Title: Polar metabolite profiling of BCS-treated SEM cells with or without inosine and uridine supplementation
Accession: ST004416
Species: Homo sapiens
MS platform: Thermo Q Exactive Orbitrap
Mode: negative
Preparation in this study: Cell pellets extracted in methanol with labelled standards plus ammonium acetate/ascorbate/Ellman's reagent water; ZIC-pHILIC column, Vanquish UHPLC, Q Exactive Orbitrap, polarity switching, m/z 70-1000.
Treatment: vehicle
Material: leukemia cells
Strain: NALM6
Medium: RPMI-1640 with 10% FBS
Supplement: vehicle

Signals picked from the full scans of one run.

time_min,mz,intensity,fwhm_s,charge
11.09,277.001,6.1e4,14,-
11.09,618.957,6.0e4,7,-
11.11,88.991,4.0e5,12,-
11.11,300.914,2.0e5,13,-
11.11,175.033,1.6e5,67,-
11.11,418.959,1.5e5,13,-
11.11,320.991,1.3e5,15,-
11.11,132.000,1.3e5,15,-
11.11,282.957,1.3e5,12,-
11.11,93.035,9.3e4,62,-
11.13,201.041,5.2e5,18,-
11.13,78.959,3.8e5,19,-
11.13,245.030,3.5e5,19,-
11.13,452.082,3.3e5,13,-
11.13,200.966,2.9e5,14,-
11.13,209.977,2.7e5,13,-
11.13,391.051,2.6e5,28,-
11.13,376.894,2.5e5,12,-
11.13,155.036,1.8e5,24,-
11.13,225.538,1.4e5,8,-
11.13,366.927,1.1e5,18,-
11.13,251.077,1.0e5,18,-
11.13,88.994,9.2e4,7,-
11.13,359.002,8.7e4,12,-
11.13,175.087,8.4e4,26,-
11.13,269.943,8.3e4,13,-
11.13,308.072,7.8e4,8,-
11.13,419.027,7.1e4,12,-
11.13,288.017,6.4e4,6,-
11.15,289.001,1.3e6,19,-
11.15,166.976,1.1e6,15,-
11.15,210.973,9.8e5,15,-
11.15,99.009,9.7e5,5,-
11.15,301.020,8.3e5,16,-
11.15,288.950,7.5e5,15,1
11.15,203.021,4.9e5,15,-
11.15,288.004,4.0e5,18,-
11.15,281.015,3.6e5,24,-
11.15,270.939,3.0e5,18,-
11.15,88.965,2.3e5,14,-
11.15,287.953,1.9e5,16,-
11.15,380.544,1.8e5,15,-
11.15,88.992,1.6e5,9,-
11.15,384.989,1.3e5,18,-
11.15,154.948,1.3e5,18,-
11.15,197.978,1.2e5,20,-
11.15,465.982,1.1e5,19,-
11.15,762.098,1.0e5,12,-
11.15,342.934,7.6e4,12,-
11.15,312.943,6.7e4,9,-
11.15,174.964,6.3e4,26,-
11.15,194.942,5.3e4,7,-
11.16,133.016,1.6e6,28,-
11.16,377.015,1.3e5,21,-
11.16,173.027,7.7e4,29,-
11.16,143.036,7.3e4,31,-
11.16,124.005,6.0e4,7,-
11.16,363.094,5.8e4,9,-
11.18,278.999,1.4e5,28,-
11.18,562.948,1.1e5,16,-
11.18,294.179,8.3e4,19,-
11.18,143.073,7.6e4,9,-
11.18,157.088,6.8e4,9,-
11.18,139.016,6.8e4,18,-
11.18,82.961,5.8e4,19,-
11.20,261.073,2.9e5,13,-
11.20,438.057,1.2e5,17,-
11.20,208.938,1.1e5,17,-
11.22,127.005,1.2e6,14,-
11.22,410.046,1.0e6,25,-
11.22,439.054,4.0e5,15,-
11.22,118.943,2.6e5,24,-
11.22,303.036,2.4e5,20,-
11.22,390.982,2.0e5,27,-
11.22,247.057,1.4e5,15,-
11.22,231.051,1.2e5,19,-
11.22,187.026,1.1e5,19,-
11.22,524.078,9.7e4,31,-
11.22,134.019,8.7e4,16,-
11.22,189.041,6.1e4,7,-
11.24,216.910,2.4e5,14,-
11.24,235.010,1.7e5,17,-
11.24,157.015,1.6e5,76,-
11.24,440.086,9.1e4,18,-
11.24,171.068,5.6e4,13,-
11.26,265.020,1.3e6,22,1
11.26,424.026,1.3e6,7,-
11.26,492.932,8.6e5,32,1
11.26,351.038,6.7e5,18,-
11.26,275.018,4.9e5,14,-
11.26,393.048,4.3e5,31,-
11.26,258.985,3.1e5,7,-
11.26,175.034,2.8e5,32,-
11.26,175.018,2.6e5,25,-
11.26,350.975,2.4e5,5,-
11.26,272.992,2.3e5,13,-
11.26,349.022,2.0e5,8,-
11.26,175.019,1.9e5,22,-
11.26,393.012,1.5e5,8,-
11.26,509.059,1.3e5,15,-
11.26,229.987,1.2e5,47,-
11.26,407.083,1.1e5,46,-
11.26,555.065,9.1e4,16,-
11.26,118.006,8.2e4,25,-
11.26,174.965,7.2e4,12,-
11.26,435.078,7.2e4,14,-
11.28,98.956,1.9e5,24,-
11.28,441.033,1.1e5,12,-
11.28,423.058,7.5e4,31,-
11.28,156.003,6.7e4,15,-
11.28,397.043,6.3e4,8,-
11.28,263.041,5.6e4,8,-
11.28,274.003,5.6e4,15,-
11.30,304.982,1.6e6,14,1
11.30,98.967,1.4e5,6,-
11.30,395.027,1.1e5,12,-
11.30,404.028,7.8e4,9,-
11.32,99.009,9.8e5,6,1
11.32,217.036,6.2e5,20,1
11.32,293.051,5.6e5,22,1
11.32,112.989,5.3e5,14,-
11.32,272.041,4.7e5,12,-
11.32,231.015,1.9e5,20,-
11.32,594.926,1.3e5,19,-
11.32,126.989,1.1e5,8,-
11.32,306.998,8.8e4,39,-
11.34,408.047,1.6e6,26,-
11.34,390.036,1.2e6,31,-
11.34,87.009,1.0e6,15,-
11.34,194.928,8.5e5,13,-
11.34,142.016,5.9e5,20,-
11.34,138.972,3.4e5,15,-
11.34,511.074,2.9e5,22,-
11.34,411.047,2.4e5,27,-
11.34,302.966,2.3e5,13,-
11.34,335.062,1.9e5,64,-
11.34,493.064,1.8e5,15,-
11.34,512.094,1.2e5,19,-
11.34,400.949,1.2e5,31,-
11.34,270.992,1.1e5,32,-
11.34,145.052,7.7e4,32,-
11.36,186.005,1.3e6,18,1
11.36,127.005,1.3e6,14,-
11.36,513.090,4.7e5,20,1
11.36,111.021,2.2e5,22,-
11.36,174.938,1.3e5,39,-
11.36,464.007,1.0e5,14,-
11.36,148.995,1.0e5,46,-
11.36,196.924,9.5e4,14,-
11.36,124.005,9.2e4,24,-
11.36,164.036,7.8e4,9,-
11.36,284.268,7.4e4,41,-
11.36,336.327,6.2e4,14,-
11.38,191.030,3.6e5,21,-
11.38,288.987,3.0e5,13,-
11.38,191.090,1.5e5,19,-
11.38,191.036,8.3e4,11,-
11.38,295.995,8.2e4,14,-
11.38,191.006,8.1e4,6,-
11.38,263.976,6.7e4,12,-
11.40,212.990,8.4e5,17,-
11.40,602.899,1.2e5,13,-
11.40,231.000,1.1e5,17,-
11.40,169.000,8.8e4,11,-
11.40,405.012,7.6e4,17,-
11.40,388.033,6.4e4,8,-
11.40,481.064,6.2e4,11,-
11.40,171.031,4.9e4,6,-
11.42,216.015,1.3e6,27,-
11.42,365.036,1.1e6,16,1
11.42,87.009,9.1e5,5,-
11.42,217.016,3.6e5,42,-
11.42,78.959,2.9e5,26,-
11.42,493.947,2.5e5,6,-
11.42,495.079,1.8e5,25,-
11.42,364.029,8.0e4,14,-
11.42,162.021,7.3e4,25,-
11.42,135.021,6.6e4,14,-
11.42,539.878,6.0e4,8,-
11.42,131.025,5.3e4,14,-
11.44,294.993,1.3e6,21,-
11.44,124.018,8.6e5,19,1
11.44,402.995,8.5e5,21,1
11.44,125.026,6.2e5,21,-
11.44,112.990,6.1e5,32,-
11.44,463.003,5.6e5,16,-
11.44,372.971,4.9e5,22,1
11.44,123.010,4.3e5,25,-
11.44,293.997,3.1e5,22,-
11.44,442.017,2.9e5,21,-
11.44,371.975,1.8e5,11,-
11.44,526.912,1.5e5,17,-
11.44,494.928,1.2e5,29,-
11.44,305.063,1.1e5,14,-
11.44,158.926,1.1e5,25,-
11.44,567.065,9.9e4,22,-
11.44,564.953,9.1e4,15,-
11.44,696.962,7.6e4,12,-
11.44,533.059,7.1e4,15,-
11.44,522.941,6.9e4,11,-
